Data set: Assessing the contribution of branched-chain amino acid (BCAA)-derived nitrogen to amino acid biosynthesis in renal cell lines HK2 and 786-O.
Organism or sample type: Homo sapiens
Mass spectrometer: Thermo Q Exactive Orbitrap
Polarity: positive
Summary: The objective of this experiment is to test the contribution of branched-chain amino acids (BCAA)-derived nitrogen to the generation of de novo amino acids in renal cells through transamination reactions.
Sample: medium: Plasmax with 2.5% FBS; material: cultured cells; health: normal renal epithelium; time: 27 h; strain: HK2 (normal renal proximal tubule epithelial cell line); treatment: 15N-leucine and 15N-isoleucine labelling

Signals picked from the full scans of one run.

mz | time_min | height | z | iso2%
315.299 | 22.99 | 1.7e5 | - | -
144.977 | 23.01 | 9.7e4 | - | -
98.984 | 23.31 | 7.4e5 | - | -
304.299 | 23.59 | 1.1e6 | - | -
144.976 | 23.62 | 9.8e4 | - | -
305.302 | 23.66 | 2.1e5 | - | -
144.988 | 23.77 | 9.8e4 | - | -
98.984 | 23.81 | 6.9e5 | - | -
144.987 | 24.05 | 9.6e4 | - | -
98.984 | 24.07 | 6.9e5 | - | -
144.976 | 24.20 | 9.9e4 | - | -
144.988 | 24.44 | 9.8e4 | - | -
98.984 | 24.46 | 6.7e5 | - | -
101.071 | 24.70 | 1.1e6 | - | -
122.547 | 24.85 | 1.8e5 | - | -
